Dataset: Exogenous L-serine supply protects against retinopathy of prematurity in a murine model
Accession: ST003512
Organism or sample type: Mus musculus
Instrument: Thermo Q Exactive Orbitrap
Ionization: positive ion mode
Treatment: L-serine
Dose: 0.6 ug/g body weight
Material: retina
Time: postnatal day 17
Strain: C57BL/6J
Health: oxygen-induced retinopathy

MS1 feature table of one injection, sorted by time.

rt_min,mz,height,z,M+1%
0.16,123.0551,1.8e5,1,5
0.19,105.9533,5.8e4,-,-
0.19,228.2313,5.5e4,1,16
0.19,172.1519,4.2e4,-,-
0.19,167.1060,3.4e4,-,-
0.21,103.9553,1.6e5,-,-
0.21,237.9102,1.6e5,1,7
0.21,100.0759,8.4e4,-,-
0.21,192.8871,4.0e4,-,-
0.21,194.8852,3.7e4,-,-
0.21,303.2155,3.5e4,1,20
0.23,145.0131,3.9e4,-,-
0.26,190.0501,3.2e4,-,-
0.35,163.1323,1.1e5,-,-
0.35,84.0448,4.1e4,-,-
0.42,349.0733,6.2e4,1,9
0.42,281.0472,5.0e4,-,-
0.46,112.0506,1.9e5,-,-
0.46,137.0818,5.5e4,-,-
0.52,105.9534,4.9e4,-,-
0.61,263.0367,2.9e4,-,-
0.68,105.9535,5.8e4,-,-
0.72,103.9554,1.3e5,-,-
0.85,137.0818,1.3e5,-,-
0.85,140.0814,1.3e5,-,-
0.85,117.0658,7.6e4,-,-
0.85,102.0664,6.5e4,-,-
0.85,89.0349,6.2e4,-,-
0.85,91.0506,5.0e4,-,-
0.85,151.0974,5.0e4,-,-
0.85,155.0922,4.4e4,-,-
0.85,156.0763,4.3e4,-,-
0.85,103.0504,4.0e4,-,-
0.85,141.0767,3.8e4,-,-
0.85,99.0668,3.6e4,-,-
0.85,142.0607,3.4e4,-,-
0.85,165.0765,2.7e4,-,-
0.85,139.0611,2.7e4,-,-
0.85,144.0764,2.5e4,-,-
0.94,136.0212,3.9e4,-,-
1.07,105.9535,6.6e4,-,-
1.12,137.0818,1.5e5,-,-
1.12,136.0866,8.3e4,-,-
1.12,151.0975,6.2e4,-,-
1.12,123.0664,4.5e4,-,-
1.12,179.0921,3.9e4,-,-
1.12,167.0921,3.9e4,-,-
1.12,153.0766,3.7e4,-,-
1.12,156.0763,3.5e4,-,-
1.12,117.0658,3.5e4,-,-
1.12,155.0921,3.1e4,-,-
1.12,141.0767,3.1e4,-,-
1.12,165.0765,3.0e4,-,-
1.12,124.0504,2.7e4,-,-
1.12,142.0608,2.6e4,-,-
1.14,144.9505,3.9e4,-,-
1.14,145.0140,3.7e4,-,-
1.16,103.9553,1.5e5,-,-
1.18,307.0264,3.7e4,-,-
1.22,154.1221,2.9e4,-,-
1.25,103.9553,1.6e5,-,-
1.27,73.0765,2.6e5,-,-
1.27,87.0557,1.1e5,-,-
1.27,117.0658,6.6e4,-,-
1.27,91.0506,3.2e4,-,-
1.29,112.0870,1.5e5,-,-
1.29,102.0664,7.6e4,-,-
1.29,128.0816,5.8e4,-,-
1.29,141.0767,3.9e4,-,-
1.29,155.0922,3.5e4,-,-
1.29,163.0973,2.9e4,-,-
1.29,131.0812,2.9e4,-,-
1.29,103.0504,2.8e4,-,-
1.31,75.0558,1.2e5,-,-
1.31,103.0868,3.8e4,-,-
1.31,116.0818,3.4e4,-,-
1.42,105.9535,6.1e4,-,-
1.45,103.9553,1.5e5,-,-
1.49,75.0558,1.0e5,-,-
1.54,128.0816,3.0e5,-,-
1.54,126.0660,2.7e5,-,-
1.54,116.0818,2.2e5,-,-
1.54,84.0560,2.1e5,-,-
1.54,154.0969,2.0e5,-,-
1.54,151.0973,2.0e5,-,-
1.54,155.0922,2.0e5,-,-
1.54,115.0865,1.9e5,-,-
1.54,156.0762,1.9e5,-,-
1.54,89.0713,1.8e5,-,-
1.54,127.0864,1.7e5,-,-
1.54,100.0508,1.7e5,-,-
1.54,131.0812,1.7e5,-,-
1.54,141.0766,1.6e5,-,-
1.54,103.0504,1.6e5,-,-
1.54,125.0820,1.6e5,-,-
1.54,136.0866,1.5e5,-,-
1.54,144.0764,1.5e5,-,-
1.54,103.0867,1.4e5,-,-
1.54,152.0813,1.4e5,-,-
1.54,139.0974,1.4e5,-,-
